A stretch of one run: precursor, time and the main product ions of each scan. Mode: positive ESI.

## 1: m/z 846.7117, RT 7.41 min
strong (>30%): 184.0722
medium (5-30%): 97.1004 101.0597 108.0432 185.0763 278.2170 587.4645 625.0330 846.7026
weak (<5%): 498.9239 534.9653 547.4341 549.4855

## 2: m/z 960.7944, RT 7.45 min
strong (>30%): 298.3452
medium (5-30%): 221.0886 341.0179 402.9781 632.5696 662.4769 795.5986 925.7969

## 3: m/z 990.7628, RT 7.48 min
strong (>30%): 281.0504 355.0685 356.0686 371.0995 429.0894 645.4827
medium (5-30%): 93.0709 121.0996 133.1023 197.1320 201.1617 221.0844 224.0620 267.2097 268.0055 282.0490 297.0796 373.1008 385.2785 446.1210 569.4390 671.5018

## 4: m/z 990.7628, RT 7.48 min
strong (>30%): 281.0510 355.0699 371.1021 429.0884 445.1182 990.7523
medium (5-30%): 135.1165 171.1124 223.0635 268.2096 297.0788 342.0185 356.0735 357.0672 372.1009 373.0999 446.1205 447.1164 503.1030 579.1232 669.4803 973.6784

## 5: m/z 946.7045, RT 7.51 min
strong (>30%): 946.6950
medium (5-30%): 69.0702 211.1416 281.0493 371.1006 415.0308 429.0833 602.5217 631.5433 648.4923 664.4442
weak (<5%): 373.1051 604.5362

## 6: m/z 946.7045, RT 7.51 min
strong (>30%): 372.0959 946.6912
medium (5-30%): 223.0592 356.0676 551.4987 603.5233 629.5497 650.4867 911.8123

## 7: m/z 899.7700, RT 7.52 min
strong (>30%): 67.0546 95.0844 603.5278 620.4596 899.7656
medium (5-30%): 184.0720 755.6233

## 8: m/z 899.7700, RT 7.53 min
strong (>30%): 277.2184 643.5345 687.5166

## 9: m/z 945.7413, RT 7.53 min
strong (>30%): 81.0698 945.7317
medium (5-30%): 82.0724 149.0937 161.1355 209.1142 261.2247 312.2421 334.2415 356.0699 365.2653 383.2581 429.0906 584.4789 599.4894 603.5378 626.5165 647.5049 648.5020 673.5699 928.7448
weak (<5%): 651.5101

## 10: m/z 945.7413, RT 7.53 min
strong (>30%): 79.0545 217.1554 247.1462 270.2301 296.2492 357.0693 486.3664 600.5048 910.7918
medium (5-30%): 429.0894 623.4851 646.5386

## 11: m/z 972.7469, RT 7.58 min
strong (>30%): 121.0506 198.1378 312.2382 595.1634 625.5002 701.6147
medium (5-30%): 186.1322 269.2123 565.5098 692.4772 955.7531

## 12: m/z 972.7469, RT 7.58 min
strong (>30%): 599.4993 631.5654 652.5045 674.5719 912.6898
medium (5-30%): 287.2253 671.4957 937.8383

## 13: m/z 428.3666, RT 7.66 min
strong (>30%): 85.1013 165.0910 177.0906 191.1080 201.1243 341.0165 345.2705
medium (5-30%): 137.1361 189.1237 200.1241 207.0660

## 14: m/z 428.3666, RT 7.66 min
strong (>30%): 73.0458 147.0644 165.0913 215.1409 275.1986 324.9859
medium (5-30%): 191.1070 289.2949

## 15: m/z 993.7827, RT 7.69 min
strong (>30%): 311.2314 339.2847 517.4312 649.5151 959.8104 977.7607
medium (5-30%): 121.1003 650.0000 976.8030

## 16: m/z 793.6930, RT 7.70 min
strong (>30%): 165.0914 365.2993 429.3731 793.6907
medium (5-30%): 324.0963 495.4281 496.4494 519.4323 520.4518 521.4517 522.4497 548.4729 552.5069 575.5006 652.5293
weak (<5%): 653.5486

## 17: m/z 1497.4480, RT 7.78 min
strong (>30%): 221.0825 281.0503 295.1029 341.0175 355.0690 429.0881 503.1076
medium (5-30%): 90.0908 207.0326 279.0699 282.0810 356.0754 369.1258 577.1464 651.1410
weak (<5%): 73.0456 295.2929 415.0326 711.1176

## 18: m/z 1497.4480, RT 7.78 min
strong (>30%): 281.0524 355.0717 429.0897
medium (5-30%): 221.0858 227.1301 295.1006 503.1071
weak (<5%): 282.0577 725.1692 1128.7511

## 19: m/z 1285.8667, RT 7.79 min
strong (>30%): 73.0477 355.0701 371.0997 429.0885 445.1218
medium (5-30%): 190.9995 223.0626 281.0540 282.0471 298.0872 356.0659 371.1886 372.0993 373.0952 430.0906 445.2922 446.1227 520.9010 602.5137 605.1178 900.5267
weak (<5%): 503.1178

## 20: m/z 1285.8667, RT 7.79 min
strong (>30%): 371.1027 429.0910 445.1206
medium (5-30%): 281.0491 341.0163 355.0712 356.0622 372.0948 446.1197 503.1119 520.1442
weak (<5%): 267.0050 342.0188 430.0885 447.1194 593.1688

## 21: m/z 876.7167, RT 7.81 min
strong (>30%): 83.0839 99.0816 355.0677 575.4958 577.5084 578.5083 579.5286 876.7185
medium (5-30%): 177.1111 604.5283 639.1061

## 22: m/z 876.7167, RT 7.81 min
strong (>30%): 127.0715 371.0926 445.3653 576.5065 577.5073 859.7331 876.7073
medium (5-30%): 67.0535 429.0910 603.5258

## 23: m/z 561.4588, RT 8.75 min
strong (>30%): 125.0934 412.1389 525.2884 526.3104
medium (5-30%): 149.0973 205.1631

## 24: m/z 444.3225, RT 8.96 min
strong (>30%): 115.0178 181.1345
medium (5-30%): 69.0689 147.0669 283.1275

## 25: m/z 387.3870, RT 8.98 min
strong (>30%): 91.0545 296.3294

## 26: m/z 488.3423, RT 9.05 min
strong (>30%): 89.0612 223.0926 231.0864 296.1550
medium (5-30%): 177.0889

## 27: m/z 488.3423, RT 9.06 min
strong (>30%): 391.3369 429.3661 470.3531
medium (5-30%): 480.8515

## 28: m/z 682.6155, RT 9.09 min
strong (>30%): 115.0261 143.0172 413.3066
medium (5-30%): 197.1168 239.2013 584.8201 682.6169
weak (<5%): 665.5190

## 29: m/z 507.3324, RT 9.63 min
strong (>30%): 175.1128 209.1209 251.1634
medium (5-30%): 76.0739 135.0780 222.0976 235.1673
weak (<5%): 350.2963

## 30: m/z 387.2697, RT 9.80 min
strong (>30%): 91.0540 296.3326
medium (5-30%): 73.0668 176.1165 225.0966
weak (<5%): 275.0568

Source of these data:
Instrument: 6560 Q-TOF LC/MS
Study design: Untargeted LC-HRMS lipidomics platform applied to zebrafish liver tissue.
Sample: run type: pooled QC
Data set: Lipidomics of zebrafish liver tissues
Tags: lipidomics
MassIVE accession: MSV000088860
